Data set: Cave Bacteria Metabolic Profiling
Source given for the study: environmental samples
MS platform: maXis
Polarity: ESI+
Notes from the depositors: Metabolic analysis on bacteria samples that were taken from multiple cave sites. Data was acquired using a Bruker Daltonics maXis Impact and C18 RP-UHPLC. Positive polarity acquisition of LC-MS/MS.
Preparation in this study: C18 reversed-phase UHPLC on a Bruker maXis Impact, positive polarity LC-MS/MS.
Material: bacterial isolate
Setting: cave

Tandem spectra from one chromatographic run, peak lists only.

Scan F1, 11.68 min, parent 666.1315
{117.092, 0.56}  {157.103, 0.41}  {186.124, 0.62}
{313.195, 0.51}  {371.241, 0.54}  {380.745, 0.52}
{389.252, 0.52}  {390.259, 0.48}  {400.257, 0.53}
{409.771, 0.49}  {438.286, 0.69}  {447.290, 0.60}
{467.305, 0.72}  {467.806, 0.44}  {496.262, 0.48}
{505.332, 0.45}  {523.475, 1.00}  {525.361, 0.60}
{563.377, 0.58}  {583.901, 0.48}  {621.411, 0.41}
{622.420, 0.41}

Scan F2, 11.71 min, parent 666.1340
{115.075, 0.44}  {117.089, 0.73}  {175.134, 0.64}
{371.233, 0.57}  {380.242, 0.85}  {389.248, 0.99}
{409.266, 0.48}  {409.767, 0.65}  {438.285, 0.77}
{447.289, 1.00}  {467.307, 0.67}  {495.256, 0.67}
{496.328, 0.68}  {496.825, 0.55}  {503.319, 0.56}
{505.333, 0.89}  {506.334, 0.70}  {525.348, 0.70}
{554.375, 0.51}  {563.372, 0.96}  {621.418, 0.65}
{663.431, 0.49}

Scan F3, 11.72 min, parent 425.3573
{118.967, 0.12}  {133.103, 0.16}  {140.996, 0.12}
{143.002, 0.12}  {167.038, 0.14}  {169.051, 0.13}
{170.993, 0.41}  {173.010, 0.17}  {174.008, 0.18}
{174.992, 0.35}  {176.985, 0.27}  {181.054, 0.19}
{185.008, 0.19}  {189.005, 0.44}  {191.006, 0.17}
{199.003, 0.17}  {199.029, 0.20}  {201.019, 0.19}
{215.055, 0.14}  {341.190, 0.17}  {361.204, 0.13}
{425.358, 1.00}

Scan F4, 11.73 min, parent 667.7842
{117.091, 0.05}  {175.132, 0.05}  {186.123, 0.05}
{311.287, 0.04}  {331.208, 0.06}  {380.243, 0.06}
{389.247, 0.10}  {409.265, 0.10}  {409.769, 0.05}
{438.292, 0.04}  {438.790, 0.06}  {445.276, 0.04}
{447.287, 0.12}  {467.310, 0.09}  {496.325, 0.05}
{505.336, 0.08}  {506.338, 0.04}  {554.370, 0.05}
{554.877, 0.04}  {563.376, 0.07}  {621.412, 0.04}
{667.786, 1.00}

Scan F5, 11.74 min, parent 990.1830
{117.093, 0.17}  {157.100, 0.11}  {157.122, 0.16}
{175.135, 0.06}  {186.123, 0.07}  {206.137, 0.08}
{244.161, 0.07}  {273.184, 0.08}  {302.206, 0.07}
{389.250, 0.08}  {447.292, 0.12}  {506.323, 0.07}
{563.379, 0.11}  {621.420, 0.08}  {622.417, 0.06}
{679.456, 0.09}  {737.499, 0.12}  {795.543, 0.06}
{854.590, 0.09}  {969.662, 0.08}  {970.672, 0.06}
{990.183, 1.00}

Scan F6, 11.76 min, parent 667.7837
{115.077, 0.04}  {117.089, 0.06}  {157.122, 0.04}
{313.197, 0.04}  {331.204, 0.05}  {343.219, 0.04}
{380.244, 0.04}  {389.246, 0.06}  {409.264, 0.11}
{409.764, 0.07}  {438.285, 0.08}  {447.287, 0.09}
{448.297, 0.06}  {467.307, 0.08}  {467.811, 0.06}
{496.329, 0.05}  {505.334, 0.06}  {550.494, 0.04}
{563.371, 0.09}  {564.372, 0.04}  {621.412, 0.04}
{667.785, 1.00}

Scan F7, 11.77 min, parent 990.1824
{87.048, 0.04}  {99.080, 0.05}  {115.076, 0.06}
{159.140, 0.06}  {176.136, 0.04}  {244.164, 0.06}
{389.250, 0.06}  {447.285, 0.06}  {505.325, 0.04}
{547.177, 0.04}  {563.362, 0.06}  {621.418, 0.08}
{622.417, 0.04}  {679.451, 0.07}  {735.479, 0.05}
{737.501, 0.10}  {795.531, 0.07}  {853.595, 0.08}
{854.582, 0.06}  {911.604, 0.04}  {969.703, 0.05}
{990.183, 1.00}

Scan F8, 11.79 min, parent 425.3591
{126.967, 0.11}  {158.996, 0.26}  {165.018, 0.13}
{170.994, 0.13}  {173.012, 0.11}  {174.991, 0.16}
{175.187, 0.08}  {178.004, 0.11}  {185.015, 0.09}
{187.005, 0.13}  {187.024, 0.12}  {189.005, 0.18}
{190.999, 0.24}  {198.998, 0.11}  {199.027, 0.14}
{201.018, 0.09}  {203.020, 0.09}  {245.080, 0.10}
{339.186, 0.09}  {341.194, 0.13}  {377.256, 0.09}
{425.355, 1.00}

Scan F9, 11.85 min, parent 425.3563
{114.970, 0.10}  {121.872, 0.10}  {127.977, 0.15}
{143.005, 0.15}  {156.981, 0.17}  {158.994, 0.12}
{169.031, 0.11}  {170.992, 0.23}  {173.011, 0.22}
{174.991, 0.12}  {176.984, 0.10}  {185.010, 0.22}
{186.980, 0.12}  {187.020, 0.11}  {189.006, 0.19}
{198.998, 0.21}  {199.027, 0.25}  {204.013, 0.11}
{213.042, 0.15}  {223.092, 0.17}  {341.191, 0.11}
{425.359, 1.00}

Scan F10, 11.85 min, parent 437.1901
{110.098, 0.15}  {132.111, 0.19}  {140.067, 0.16}
{142.005, 0.13}  {155.012, 0.17}  {174.990, 0.16}
{186.984, 0.18}  {213.038, 0.14}  {215.059, 0.15}
{228.104, 0.17}  {241.059, 0.14}  {260.946, 0.14}
{273.181, 0.15}  {302.104, 0.13}  {303.113, 0.18}
{331.194, 0.17}  {339.689, 0.13}  {353.166, 0.13}
{372.781, 0.13}  {435.258, 0.21}  {435.322, 0.17}
{437.193, 1.00}

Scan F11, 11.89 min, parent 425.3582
{116.968, 0.11}  {140.001, 0.13}  {140.987, 0.17}
{152.994, 0.13}  {155.004, 0.12}  {157.020, 0.11}
{158.998, 0.14}  {170.994, 0.35}  {172.988, 0.16}
{173.009, 0.11}  {181.010, 0.16}  {185.012, 0.19}
{185.047, 0.12}  {186.982, 0.21}  {187.007, 0.11}
{189.006, 0.12}  {199.006, 0.11}  {199.024, 0.12}
{203.020, 0.16}  {335.154, 0.18}  {339.152, 0.14}
{425.357, 1.00}

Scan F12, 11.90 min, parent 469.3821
{136.988, 0.06}  {170.997, 0.07}  {174.991, 0.08}
{176.978, 0.06}  {179.001, 0.06}  {189.001, 0.10}
{192.990, 0.08}  {194.994, 0.06}  {199.022, 0.09}
{213.047, 0.07}  {244.072, 0.06}  {261.148, 0.06}
{281.063, 0.06}  {283.187, 0.06}  {296.170, 0.06}
{315.195, 0.07}  {337.195, 0.07}  {341.182, 0.07}
{421.268, 0.06}  {442.228, 0.06}  {466.540, 0.06}
{469.385, 1.00}

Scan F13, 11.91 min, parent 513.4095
{115.026, 0.07}  {119.082, 0.06}  {140.076, 0.07}
{190.031, 0.06}  {198.020, 0.05}  {198.157, 0.07}
{219.172, 0.06}  {256.264, 0.13}  {283.259, 0.19}
{284.263, 0.08}  {306.240, 0.08}  {311.284, 0.11}
{312.308, 0.09}  {315.184, 0.07}  {328.223, 0.06}
{345.129, 0.06}  {349.188, 0.06}  {353.006, 0.06}
{384.298, 0.06}  {465.259, 0.07}  {511.268, 0.08}
{513.410, 1.00}

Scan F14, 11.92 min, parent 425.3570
{127.986, 0.09}  {131.002, 0.17}  {144.998, 0.10}
{155.038, 0.09}  {156.053, 0.08}  {159.008, 0.11}
{159.037, 0.08}  {160.995, 0.11}  {167.037, 0.12}
{170.994, 0.11}  {173.009, 0.14}  {174.990, 0.21}
{181.050, 0.08}  {184.985, 0.10}  {189.004, 0.14}
{198.999, 0.08}  {223.135, 0.10}  {241.090, 0.10}
{339.169, 0.12}  {359.208, 0.12}  {423.335, 0.09}
{425.357, 1.00}

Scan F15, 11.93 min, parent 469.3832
{153.021, 0.16}  {156.008, 0.15}  {162.905, 0.09}
{171.004, 0.09}  {185.012, 0.09}  {188.908, 0.13}
{213.041, 0.10}  {215.037, 0.11}  {229.032, 0.12}
{234.035, 0.10}  {282.986, 0.10}  {285.108, 0.09}
{301.218, 0.09}  {302.211, 0.09}  {334.914, 0.09}
{337.163, 0.12}  {339.185, 0.09}  {340.185, 0.11}
{353.252, 0.09}  {359.203, 0.10}  {383.133, 0.09}
{469.382, 1.00}

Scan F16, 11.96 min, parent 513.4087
{84.047, 0.19}  {137.995, 0.08}  {172.992, 0.08}
{229.177, 0.08}  {241.983, 0.07}  {244.976, 0.07}
{256.262, 0.23}  {283.261, 0.23}  {284.274, 0.15}
{311.087, 0.07}  {325.225, 0.08}  {327.164, 0.07}
{343.238, 0.09}  {351.230, 0.07}  {364.166, 0.08}
{375.234, 0.07}  {427.102, 0.13}  {458.178, 0.07}
{464.385, 0.08}  {485.335, 0.07}  {511.355, 0.08}
{513.410, 1.00}

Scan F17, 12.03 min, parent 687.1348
{85.102, 0.13}  {90.974, 0.09}  {107.968, 0.09}
{117.091, 0.10}  {139.071, 0.09}  {244.168, 0.10}
{313.194, 0.11}  {322.202, 0.27}  {380.237, 0.10}
{447.296, 0.18}  {458.318, 0.09}  {467.306, 0.18}
{496.830, 0.16}  {506.334, 0.11}  {525.350, 0.11}
{563.372, 0.11}  {574.404, 0.10}  {583.386, 0.12}
{621.416, 0.23}  {668.127, 0.10}  {685.430, 0.60}
{687.132, 1.00}

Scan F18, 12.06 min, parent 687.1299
{117.091, 0.16}  {331.203, 0.12}  {342.208, 0.18}
{343.220, 0.11}  {380.250, 0.13}  {380.744, 0.14}
{387.212, 0.10}  {389.251, 0.17}  {390.251, 0.21}
{438.281, 0.26}  {447.299, 0.22}  {467.813, 0.11}
{496.833, 0.20}  {497.324, 0.11}  {505.334, 0.11}
{561.358, 0.13}  {583.873, 0.11}  {643.424, 0.10}
{679.460, 0.14}  {680.458, 0.13}  {685.431, 0.38}
{687.136, 1.00}

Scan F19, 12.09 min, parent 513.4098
{80.949, 0.10}  {102.092, 0.11}  {104.992, 0.09}
{109.066, 0.10}  {144.006, 0.11}  {159.077, 0.11}
{174.017, 0.09}  {195.188, 0.10}  {256.259, 0.16}
{259.102, 0.09}  {283.261, 0.19}  {311.293, 0.09}
{336.804, 0.09}  {341.119, 0.10}  {343.224, 0.11}
{348.156, 0.09}  {440.198, 0.10}  {458.271, 0.09}
{469.374, 0.11}  {471.238, 0.09}  {472.905, 0.10}
{513.408, 1.00}

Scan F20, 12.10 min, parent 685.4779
{117.090, 1.00}  {175.133, 0.48}  {186.119, 0.45}
{285.002, 0.32}  {342.220, 0.29}  {360.025, 0.29}
{371.241, 0.68}  {380.245, 0.59}  {389.251, 0.43}
{409.260, 0.36}  {409.766, 0.40}  {438.286, 0.36}
{447.290, 0.52}  {467.308, 0.45}  {496.324, 0.36}
{505.336, 0.76}  {525.848, 0.37}  {553.369, 0.35}
{563.369, 0.31}  {623.424, 0.33}  {679.460, 0.53}
{680.455, 0.34}

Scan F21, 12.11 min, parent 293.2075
{90.980, 0.16}  {102.102, 0.10}  {110.067, 0.08}
{115.889, 0.11}  {115.963, 0.75}  {116.973, 0.14}
{117.960, 1.00}  {119.952, 0.24}  {121.960, 0.09}
{126.969, 0.08}  {133.976, 0.17}  {146.103, 0.08}
{147.078, 0.08}  {174.105, 0.10}  {189.127, 0.09}
{211.948, 0.10}  {229.955, 0.24}  {229.978, 0.09}
{231.946, 0.09}  {247.973, 0.09}  {278.151, 0.08}
{291.276, 0.09}

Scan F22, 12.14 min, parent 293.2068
{74.936, 0.10}  {86.953, 0.11}  {115.964, 1.00}
{116.969, 0.08}  {117.937, 0.09}  {117.961, 0.51}
{118.969, 0.14}  {119.953, 0.09}  {125.090, 0.09}
{126.965, 0.15}  {133.973, 0.18}  {165.051, 0.10}
{181.108, 0.11}  {182.081, 0.08}  {187.153, 0.11}
{205.160, 0.08}  {229.956, 0.21}  {245.110, 0.08}
{248.207, 0.09}  {252.127, 0.10}  {264.102, 0.11}
{291.264, 0.08}

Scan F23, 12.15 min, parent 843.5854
{101.921, 0.12}  {124.077, 0.14}  {142.951, 0.13}
{173.158, 0.18}  {189.042, 0.12}  {214.153, 0.11}
{215.150, 0.15}  {243.174, 0.13}  {267.114, 0.13}
{329.241, 0.11}  {330.736, 0.12}  {373.218, 0.15}
{397.098, 0.11}  {444.320, 0.10}  {467.309, 0.18}
{467.821, 0.12}  {675.130, 0.11}  {677.268, 0.12}
{687.095, 0.11}  {841.578, 0.26}  {841.905, 0.15}
{843.583, 1.00}

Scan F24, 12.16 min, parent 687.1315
{157.098, 0.04}  {175.131, 0.05}  {186.123, 0.05}
{215.139, 0.06}  {313.203, 0.05}  {371.238, 0.05}
{380.243, 0.08}  {389.249, 0.08}  {409.263, 0.07}
{409.767, 0.06}  {438.286, 0.07}  {447.289, 0.09}
{449.300, 0.05}  {467.308, 0.05}  {467.802, 0.07}
{561.357, 0.05}  {563.374, 0.09}  {564.366, 0.04}
{621.410, 0.08}  {679.458, 0.04}  {685.429, 0.14}
{687.132, 1.00}

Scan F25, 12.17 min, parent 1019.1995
{115.075, 0.11}  {117.090, 0.06}  {186.120, 0.07}
{389.255, 0.11}  {437.201, 0.06}  {447.285, 0.09}
{505.323, 0.08}  {506.338, 0.09}  {561.474, 0.06}
{563.373, 0.08}  {564.368, 0.06}  {565.886, 0.06}
{599.445, 0.06}  {622.424, 0.10}  {679.457, 0.07}
{796.526, 0.06}  {852.562, 0.09}  {853.595, 0.06}
{969.663, 0.06}  {1012.923, 0.07}  {1013.815, 0.06}
{1019.203, 1.00}

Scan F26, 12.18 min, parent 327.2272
{116.971, 0.07}  {117.961, 0.15}  {192.872, 0.10}
{196.886, 0.06}  {204.848, 0.06}  {210.884, 0.14}
{215.885, 0.20}  {217.887, 0.08}  {218.889, 0.08}
{220.875, 0.09}  {222.861, 0.08}  {228.892, 0.08}
{230.869, 0.09}  {233.899, 0.09}  {235.894, 0.07}
{238.880, 0.08}  {240.872, 0.07}  {241.881, 0.07}
{243.882, 0.07}  {246.901, 0.07}  {325.213, 0.15}
{327.228, 1.00}

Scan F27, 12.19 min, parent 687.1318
{117.089, 0.05}  {157.102, 0.05}  {175.135, 0.05}
{380.244, 0.08}  {389.251, 0.04}  {409.263, 0.05}
{409.764, 0.06}  {438.285, 0.07}  {438.785, 0.04}
{447.289, 0.09}  {467.309, 0.07}  {467.802, 0.05}
{496.837, 0.06}  {505.330, 0.10}  {525.855, 0.04}
{554.366, 0.05}  {563.373, 0.04}  {583.890, 0.04}
{621.414, 0.07}  {679.459, 0.04}  {685.429, 0.06}
{687.131, 1.00}

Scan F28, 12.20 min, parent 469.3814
{127.010, 0.06}  {166.992, 0.05}  {167.031, 0.05}
{170.994, 0.10}  {173.014, 0.06}  {174.984, 0.08}
{175.150, 0.07}  {176.006, 0.07}  {185.015, 0.07}
{198.997, 0.05}  {213.035, 0.07}  {227.054, 0.06}
{243.059, 0.06}  {375.247, 0.06}  {396.207, 0.06}
{401.136, 0.08}  {409.327, 0.07}  {466.528, 0.09}
{466.787, 0.06}  {467.287, 0.06}  {467.532, 0.08}
{469.379, 1.00}

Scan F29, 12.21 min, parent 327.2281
{66.950, 0.05}  {116.971, 0.11}  {126.972, 0.09}
{192.870, 0.10}  {205.077, 0.05}  {210.886, 0.06}
{215.887, 0.15}  {217.934, 0.05}  {220.868, 0.17}
{228.892, 0.10}  {230.868, 0.10}  {233.897, 0.15}
{235.900, 0.16}  {238.875, 0.06}  {240.873, 0.09}
{241.874, 0.07}  {243.883, 0.14}  {251.908, 0.06}
{261.892, 0.13}  {263.891, 0.06}  {325.125, 0.06}
{327.227, 1.00}

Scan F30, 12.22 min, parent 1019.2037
{87.044, 0.08}  {101.098, 0.09}  {117.090, 0.07}
{157.103, 0.11}  {206.141, 0.07}  {234.174, 0.09}
{273.204, 0.10}  {331.205, 0.10}  {389.240, 0.07}
{447.291, 0.07}  {505.330, 0.15}  {516.269, 0.07}
{563.374, 0.09}  {621.423, 0.07}  {622.412, 0.09}
{738.519, 0.08}  {739.517, 0.07}  {795.537, 0.12}
{853.577, 0.09}  {854.600, 0.09}  {969.664, 0.10}
{1019.205, 1.00}
